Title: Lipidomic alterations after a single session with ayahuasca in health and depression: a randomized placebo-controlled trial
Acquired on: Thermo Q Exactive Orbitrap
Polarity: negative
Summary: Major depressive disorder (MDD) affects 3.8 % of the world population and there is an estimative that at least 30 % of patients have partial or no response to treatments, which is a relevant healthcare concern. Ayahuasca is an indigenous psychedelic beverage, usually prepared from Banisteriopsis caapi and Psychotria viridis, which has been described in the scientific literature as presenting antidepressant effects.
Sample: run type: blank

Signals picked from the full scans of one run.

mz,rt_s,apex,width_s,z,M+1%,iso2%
405.213,3,7.6e4,7,-,-,-
333.156,4,7.0e4,15,-,-,-
194.928,5,9.7e4,8,-,-,-
185.045,5,7.4e4,12,-,-,-
233.067,6,9.1e4,17,-,-,-
150.989,6,1.1e5,27,-,-,-
377.004,6,9.8e4,22,-,-,-
275.114,7,8.6e4,4,-,-,-
375.166,8,7.9e4,12,-,-,-
215.056,8,7.9e4,16,-,-,-
298.966,8,7.1e4,17,-,-,-
223.028,8,8.0e4,9,-,-,-
183.005,8,7.2e4,11,-,-,-
268.946,10,9.4e4,10,-,-,-
500.152,10,8.4e4,10,-,-,-
303.145,10,7.2e4,5,-,-,-
272.922,10,7.0e4,6,-,-,-
426.880,11,4.3e5,8,-,-,-
252.924,11,1.7e5,7,-,-,-
108.996,11,7.7e4,5,-,-,-
340.931,11,2.7e5,5,-,-,-
330.892,11,2.4e5,7,-,-,-
513.165,11,2.1e5,8,-,-,-
418.908,11,2.0e5,3,-,-,-
216.909,11,2.0e5,6,-,-,-
563.111,11,1.6e5,6,-,-,-
412.840,11,1.2e5,9,-,-,-
205.035,11,1.2e5,20,-,-,-
504.857,11,1.2e5,4,-,-,-
262.953,11,1.1e5,5,-,-,-
159.030,11,9.6e4,12,-,-,-
591.143,11,9.4e4,8,-,-,-
297.280,11,9.1e4,7,-,-,-
235.046,11,8.7e4,11,-,-,-
115.004,11,8.6e4,17,-,-,-
486.136,11,8.0e4,11,-,-,-
465.431,11,7.7e4,5,-,-,-
199.007,11,6.7e4,9,-,-,-
208.927,12,1.6e5,10,-,-,-
325.311,12,1.0e5,7,-,-,-
369.301,12,9.0e4,7,-,-,-
341.196,12,8.9e4,7,-,-,-
182.997,12,8.4e4,11,-,-,-
149.061,12,8.1e4,9,-,-,-
145.087,12,8.0e4,11,-,-,-
202.997,12,7.5e4,9,-,-,-
138.971,12,7.5e4,10,-,-,-
191.020,13,2.2e5,8,-,-,-
174.937,13,1.4e5,10,-,-,-
234.914,13,1.2e5,7,-,-,-
357.192,13,8.9e4,20,-,-,-
154.919,13,8.4e4,12,-,-,-
125.900,13,2.5e5,9,-,-,-
214.833,13,1.3e5,17,-,-,-
195.906,13,1.1e5,22,-,-,-
427.879,13,9.9e4,6,-,-,-
122.033,13,9.0e4,9,-,-,-
415.233,13,8.2e4,6,-,-,-
217.035,13,7.0e4,13,-,-,-
212.835,14,1.1e5,32,-,-,-
251.148,14,7.1e4,7,-,-,-
147.947,15,1.0e5,18,-,-,-
208.854,15,8.3e4,12,-,-,-
311.296,15,8.2e4,15,-,-,-
347.171,16,7.3e4,7,-,-,-
289.916,16,6.8e4,4,-,-,-
350.850,16,1.2e5,31,-,-,-
236.918,16,7.7e4,20,-,-,-
843.594,16,7.0e4,8,-,-,-
286.925,17,1.5e5,7,-,-,-
267.233,17,7.4e4,4,-,-,-
410.817,18,8.0e4,7,-,-,-
523.841,18,7.1e4,4,-,-,-
272.884,19,1.3e5,24,-,-,-
310.957,19,7.6e4,24,-,-,-
390.294,19,7.6e4,15,-,-,-
373.865,19,1.9e5,16,-,-,-
286.929,19,1.4e5,10,-,-,-
127.897,19,1.1e5,28,-,-,-
221.801,19,9.7e4,35,-,-,-
710.750,19,8.2e4,10,-,-,-
343.176,19,7.5e4,20,-,-,-
445.863,20,2.2e5,19,-,-,-
334.864,20,1.1e5,20,-,-,-
294.896,20,8.4e4,24,-,-,-
347.878,21,3.9e5,21,-,-,-
125.900,21,1.9e5,3,-,-,-
232.915,21,1.1e5,7,-,-,-
197.082,21,9.9e4,15,-,-,-
431.991,21,9.6e4,15,-,-,-
225.796,21,8.8e4,6,-,-,-
574.803,21,8.6e4,28,-,-,-
250.935,21,8.6e4,11,-,-,-
654.808,21,7.9e4,4,-,-,-
415.871,22,1.0e5,18,-,-,-
282.252,22,7.3e4,23,-,-,-
426.853,22,3.3e5,18,1,22,-
406.936,22,2.6e5,20,-,-,-
232.913,22,1.1e5,7,-,-,-
470.828,22,1.1e5,26,-,-,-
